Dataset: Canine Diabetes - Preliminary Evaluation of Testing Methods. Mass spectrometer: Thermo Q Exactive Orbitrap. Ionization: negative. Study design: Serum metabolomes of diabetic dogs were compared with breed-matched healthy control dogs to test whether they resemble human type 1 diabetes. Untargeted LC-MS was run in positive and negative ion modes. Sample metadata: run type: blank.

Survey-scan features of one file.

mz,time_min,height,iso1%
150.0672,16.01,5.1e4,-
175.0623,16.01,5.0e4,-
198.0783,16.01,5.0e4,-
144.0566,16.01,4.6e4,-
184.0628,16.01,4.5e4,-
188.0575,16.01,4.4e4,-
170.0471,16.01,4.4e4,-
82.0294,16.01,3.9e4,-
190.0733,16.01,3.8e4,-
159.0311,16.01,3.8e4,-
210.0782,16.01,3.6e4,-
196.0627,16.01,3.5e4,-
141.0206,16.01,3.5e4,-
97.0405,16.01,3.4e4,-
173.0825,16.01,3.4e4,-
187.0624,16.01,3.4e4,-
173.0465,16.01,3.3e4,-
182.0472,16.01,3.3e4,-
135.0311,16.01,3.3e4,-
162.0673,16.01,3.2e4,-
177.0781,16.01,3.1e4,-
140.0466,16.01,3.0e4,-
189.0779,16.01,2.8e4,-
80.0249,16.01,2.8e4,-
161.0832,16.01,2.8e4,-
113.0354,16.01,2.7e4,-
748.5124,16.01,2.6e4,-
121.0404,16.01,2.6e4,-
225.0892,16.01,2.4e4,-
90.0093,16.02,1.3e5,-
104.0252,16.02,8.0e4,-
95.0249,16.02,5.5e4,-
202.0734,16.02,2.9e4,-
89.0141,16.02,2.9e4,-
137.0354,16.02,2.5e4,-
135.0676,16.02,2.4e4,-
112.9986,16.03,9.9e4,-
101.9410,16.03,2.7e4,-
90.0093,16.05,1.2e5,-
91.0297,16.05,1.1e5,-
111.0198,16.05,3.8e4,-
169.0519,16.05,3.6e4,-
175.8872,16.05,3.5e4,-
83.9300,16.05,3.0e4,-
108.0568,16.05,2.5e4,-
98.9065,16.05,2.5e4,-
264.8590,16.05,4.8e4,-
155.8741,16.06,2.6e4,-
113.0171,16.06,2.6e4,-
258.9156,16.07,2.7e4,-
538.1275,16.07,2.8e4,-
116.7953,16.08,6.4e4,-
330.8990,16.08,3.0e4,-
117.0597,16.09,6.9e4,-
83.9300,16.09,3.2e4,-
117.0626,16.09,5.2e4,-
172.8705,16.10,2.5e4,-
133.0406,16.11,3.2e4,-
80.0249,16.11,3.1e4,-
750.5430,16.11,2.7e4,-
90.0094,16.12,8.6e4,-
95.0248,16.12,6.2e4,-
173.0825,16.12,5.1e4,-
188.0575,16.12,3.4e4,-
146.0551,16.12,2.8e4,-
91.0297,16.12,1.2e5,-
196.9718,16.12,3.5e4,-
198.0784,16.13,5.6e4,-
875.4930,16.13,3.6e4,-
98.0244,16.14,3.0e4,-
180.9235,16.14,2.6e4,-
90.0093,16.14,1.3e5,-
104.0252,16.14,1.1e5,-
97.0406,16.14,4.2e4,-
113.0355,16.14,3.1e4,-
134.0724,16.15,7.0e4,-
144.0566,16.15,6.1e4,-
184.0628,16.15,6.0e4,-
191.0573,16.15,5.8e4,-
182.0472,16.15,3.5e4,-
160.0516,16.15,3.4e4,-
150.0307,16.15,3.4e4,-
146.0723,16.15,3.2e4,-
213.0895,16.15,3.0e4,-
140.0467,16.15,3.0e4,-
210.0784,16.15,2.9e4,-
146.0360,16.15,2.8e4,-
195.9260,16.15,2.6e4,-
179.0573,16.15,2.5e4,-
121.0520,16.15,1.3e5,-
149.0466,16.15,9.0e4,-
123.0564,16.15,6.9e4,-
150.0672,16.15,6.3e4,-
164.0465,16.15,5.0e4,-
141.0207,16.15,4.7e4,-
170.0473,16.15,4.3e4,-
173.0465,16.15,4.1e4,-
196.0627,16.15,3.9e4,-
160.0627,16.15,3.8e4,-
190.0733,16.15,3.6e4,-
187.0623,16.15,3.6e4,-
186.9141,16.15,3.2e4,-
156.0566,16.15,2.9e4,-
117.0458,16.15,2.7e4,-
159.0310,16.15,2.7e4,-
183.0675,16.15,2.6e4,-
146.0473,16.15,2.4e4,-
80.0249,16.16,3.5e4,-
127.0514,16.16,3.2e4,-
101.9410,16.16,2.6e4,-
148.0517,16.17,1.5e5,-
171.0675,16.17,1.2e5,-
159.0674,16.17,1.2e5,-
107.0250,16.17,1.1e5,-
186.0784,16.17,1.1e5,-
147.0674,16.17,9.7e4,-
172.0629,16.17,8.7e4,-
175.0624,16.17,8.3e4,-
198.0783,16.17,7.9e4,-
155.0363,16.17,7.7e4,-
138.0672,16.17,7.0e4,-
177.0781,16.17,5.9e4,-
162.0672,16.17,5.8e4,-
202.0731,16.17,5.7e4,-
189.0780,16.17,5.5e4,-
125.0358,16.17,5.3e4,-
141.0207,16.17,4.9e4,-
169.0518,16.17,4.8e4,-
121.0405,16.17,4.5e4,-
196.0627,16.17,4.4e4,-
161.0831,16.17,4.3e4,-
214.0734,16.17,4.2e4,-
147.0311,16.17,4.2e4,-
135.0678,16.17,4.0e4,-
210.0782,16.17,4.0e4,-
183.0674,16.17,3.8e4,-
185.0828,16.17,3.6e4,-
225.0891,16.17,3.3e4,-
112.0516,16.17,3.2e4,-
111.0198,16.17,3.2e4,-
174.0784,16.17,3.1e4,-
166.0620,16.17,2.9e4,-
211.0737,16.17,2.8e4,-
115.0304,16.17,2.5e4,-
110.0441,16.17,2.4e4,-
137.0468,16.17,2.4e4,-
846.5629,16.17,3.0e4,-
116.8954,16.17,1.6e5,-
240.0604,16.18,3.9e4,-
108.9356,16.18,2.7e4,-
116.9620,16.19,1.6e5,-
91.0262,16.19,2.9e4,-
750.5422,16.20,3.3e4,-
198.0783,16.20,3.9e4,-
165.8945,16.21,2.7e4,-
108.9355,16.22,2.9e4,-
222.8469,16.22,2.8e4,-
167.0366,16.23,2.9e4,-
116.7955,16.23,6.0e4,-
141.0206,16.24,2.9e4,-
90.0093,16.24,1.4e5,-
104.0252,16.24,1.0e5,-
95.0249,16.24,5.5e4,-
82.0294,16.24,3.8e4,-
140.0466,16.24,3.6e4,-
80.0249,16.24,3.2e4,-
182.0471,16.24,2.9e4,-
146.0362,16.24,2.5e4,-
533.1817,16.25,5.7e4,40
722.4987,16.25,2.7e4,-
148.0516,16.25,1.1e5,-
158.0470,16.25,6.6e4,-
184.0627,16.25,6.0e4,-
155.0363,16.25,5.7e4,-
175.0623,16.25,5.6e4,-
161.0465,16.25,5.1e4,-
187.0624,16.25,4.5e4,-
210.0784,16.25,4.5e4,-
198.0783,16.25,4.2e4,-
164.0465,16.25,4.0e4,-
162.0673,16.25,3.7e4,-
202.0733,16.25,3.4e4,-
135.0311,16.25,3.4e4,-
183.0675,16.25,3.3e4,-
133.0407,16.25,2.9e4,-
160.0516,16.25,2.9e4,-
225.0893,16.25,2.4e4,-
159.0675,16.26,7.4e4,-
116.7957,16.26,7.0e4,-
172.0628,16.26,6.0e4,-
173.0827,16.26,3.7e4,-
97.0406,16.26,3.2e4,-
190.0733,16.26,3.0e4,-
173.0465,16.26,3.0e4,-
108.0567,16.26,2.6e4,-
125.9000,16.26,1.1e5,-
269.1313,16.27,2.7e4,-
232.9324,16.27,2.7e4,-
167.0366,16.28,3.1e4,-
116.9616,16.28,1.6e5,-
169.0519,16.28,3.9e4,-
798.5299,16.28,3.2e4,-
553.1314,16.28,2.8e4,-
132.0566,16.29,1.5e5,6
186.0784,16.29,7.1e4,-
147.0674,16.29,6.6e4,-
155.0364,16.29,5.4e4,-
141.0206,16.29,4.7e4,-
146.0471,16.29,3.6e4,-
210.0783,16.29,3.4e4,-
160.0628,16.29,3.2e4,-
170.0471,16.29,3.1e4,-
189.0780,16.29,3.1e4,-
182.0473,16.29,3.0e4,-
196.0627,16.29,2.8e4,-
131.0443,16.29,2.6e4,-
117.0604,16.29,7.6e4,-
138.0671,16.29,5.4e4,-
198.0784,16.29,4.7e4,-
202.0735,16.29,3.5e4,-
127.0514,16.29,3.0e4,-
121.0406,16.29,2.6e4,-
722.5000,16.30,2.6e4,-
90.9805,16.31,3.0e4,-
116.8953,16.31,1.5e5,-
216.0889,16.31,2.6e4,-
320.8906,16.32,3.3e4,-
606.4092,16.32,5.3e4,-
137.0355,16.32,2.6e4,-
383.1895,16.33,7.6e4,-
431.1945,16.34,8.2e4,26
283.2641,16.34,4.0e4,20
412.1922,16.34,2.8e4,-
605.4053,16.35,1.2e5,-
116.7943,16.35,6.6e4,-
117.0607,16.35,1.1e5,8
384.1916,16.35,2.6e4,-
116.7985,16.35,6.1e4,-
257.8571,16.36,3.1e4,-
879.5950,16.36,1.3e5,-
159.0675,16.36,6.8e4,-
150.0672,16.36,4.7e4,-
177.0782,16.36,4.2e4,-
198.0784,16.36,3.9e4,-
202.0734,16.36,3.8e4,-
155.0363,16.36,3.4e4,-
189.0781,16.36,2.9e4,-
190.0734,16.36,2.8e4,-
116.9620,16.37,1.5e5,-
112.9986,16.37,1.2e5,-
113.0355,16.37,2.8e4,-
121.0405,16.38,2.9e4,-
141.0206,16.38,3.3e4,-
125.0357,16.38,3.2e4,-
297.2435,16.38,2.7e4,-
170.0472,16.38,2.5e4,-
100.9049,16.38,2.4e4,-
257.8572,16.39,3.0e4,-
180.9235,16.39,3.5e4,-
299.2591,16.39,2.7e4,-
162.0674,16.39,2.6e4,-
166.0404,16.41,2.4e4,-
116.8935,16.42,1.4e5,-
184.0627,16.43,3.5e4,-
173.0465,16.43,2.7e4,-
146.0724,16.43,2.5e4,-
90.0093,16.43,9.2e4,-
104.0251,16.43,6.1e4,-
82.0293,16.43,4.6e4,-
80.0249,16.43,2.8e4,-
140.0466,16.43,2.8e4,-
160.0628,16.43,2.6e4,-
149.9189,16.45,2.5e4,-
101.9410,16.45,2.5e4,-
90.9806,16.46,2.7e4,-
299.9191,16.46,2.5e4,-
116.8952,16.46,1.5e5,-
147.0674,16.46,6.0e4,-
191.0573,16.46,4.8e4,-
175.0624,16.46,4.3e4,-
134.0724,16.46,4.2e4,-
155.0363,16.46,3.7e4,-
164.0466,16.46,3.5e4,-
141.0206,16.46,3.0e4,-
177.0781,16.46,2.9e4,-
195.9255,16.46,2.5e4,-
196.0626,16.46,2.4e4,-
194.9735,16.47,8.7e4,-
186.0785,16.47,7.0e4,-
159.0675,16.47,6.4e4,-
150.0670,16.47,4.6e4,-
116.7983,16.47,4.4e4,-
82.0406,16.47,3.8e4,-
156.0566,16.47,3.3e4,-
196.9718,16.47,3.1e4,-
162.0673,16.47,2.8e4,-
183.0674,16.47,2.7e4,-
115.0303,16.47,2.5e4,-
198.0783,16.47,3.8e4,-
173.0827,16.47,3.0e4,-
202.0733,16.47,2.8e4,-
169.0519,16.47,2.6e4,-
207.9346,16.47,2.6e4,-
135.0678,16.47,2.5e4,-
135.0566,16.47,2.5e4,-
173.0466,16.47,2.4e4,-
117.0625,16.48,4.4e4,-
747.5670,16.48,3.1e4,-
325.1842,16.48,2.8e4,-
257.8571,16.48,2.7e4,-
104.0252,16.49,7.5e4,-
90.0093,16.49,5.5e4,-
155.0363,16.49,2.8e4,-
127.8972,16.49,2.6e4,-
116.7957,16.50,6.2e4,-
93.0203,16.50,2.5e4,-
775.5982,16.50,4.5e4,22
116.8948,16.51,1.4e5,-
293.1765,16.51,3.0e4,-
857.6019,16.52,7.0e4,-
922.4902,16.52,5.4e4,-
90.0093,16.52,5.8e4,-
144.0316,16.52,3.4e4,-
877.5068,16.52,2.8e4,-
116.9621,16.53,1.5e5,-
722.5018,16.53,2.7e4,-
101.9410,16.53,2.5e4,-
223.7982,16.54,4.3e4,-
90.9807,16.55,2.6e4,-
221.8492,16.55,2.7e4,-
82.0294,16.56,2.9e4,-
122.0360,16.56,1.6e5,-
205.9371,16.56,1.4e5,-
90.0094,16.56,1.0e5,-
104.0252,16.56,7.9e4,-
138.0672,16.56,6.3e4,-
150.0672,16.56,5.1e4,-
175.0625,16.56,4.7e4,-
134.0724,16.56,4.5e4,-
162.0674,16.56,3.7e4,-
198.0784,16.56,3.4e4,-
210.0782,16.56,3.1e4,-
80.0250,16.56,2.9e4,-
121.0406,16.56,2.8e4,-
177.0781,16.56,2.8e4,-
164.0465,16.56,2.7e4,-
187.0623,16.56,2.6e4,-
170.0472,16.56,2.6e4,-
196.0627,16.56,2.5e4,-
132.0566,16.57,1.4e5,-
148.0516,16.57,9.0e4,-
194.9735,16.57,7.8e4,-
159.0674,16.57,6.7e4,-
147.0674,16.57,5.7e4,-
172.0629,16.57,5.6e4,-
158.0471,16.57,4.5e4,-
144.0566,16.57,3.7e4,-
196.9718,16.57,3.6e4,-
169.0519,16.57,3.5e4,-
155.0363,16.57,3.2e4,-
184.0628,16.57,3.1e4,-
221.8004,16.57,3.0e4,-
160.0517,16.57,2.7e4,-
160.0628,16.57,2.6e4,-
173.0466,16.57,2.5e4,-
189.0780,16.57,2.5e4,-
207.9347,16.57,2.4e4,-
140.0467,16.57,2.4e4,-
146.0723,16.57,2.4e4,-
186.0785,16.57,5.9e4,-
180.9235,16.57,3.0e4,-
190.0733,16.57,2.8e4,-
202.0734,16.57,2.7e4,-
117.0557,16.58,2.5e4,-
135.0311,16.58,3.2e4,-
127.0514,16.58,2.6e4,-
538.1274,16.59,3.8e4,44
174.9263,16.59,3.1e4,-
116.8959,16.59,1.6e5,-
116.7951,16.59,7.5e4,-
136.9742,16.59,2.6e4,-
172.8706,16.59,2.5e4,-
767.5431,16.60,5.4e4,-
117.0601,16.60,9.5e4,-
922.5788,16.60,9.1e4,-
95.0248,16.60,4.0e4,-
923.4932,16.60,3.9e4,-
91.0298,16.61,1.4e5,-
90.0094,16.61,9.1e4,-
904.5293,16.61,3.7e4,-
93.0204,16.61,3.0e4,-
925.5094,16.62,2.5e4,-
116.7979,16.62,7.4e4,-
117.0631,16.63,4.3e4,-
112.9986,16.63,9.9e4,-
766.5392,16.63,9.7e4,-
116.9621,16.64,1.4e5,-
232.9325,16.64,2.8e4,-
813.5845,16.65,3.4e4,-
362.8754,16.65,3.1e4,-
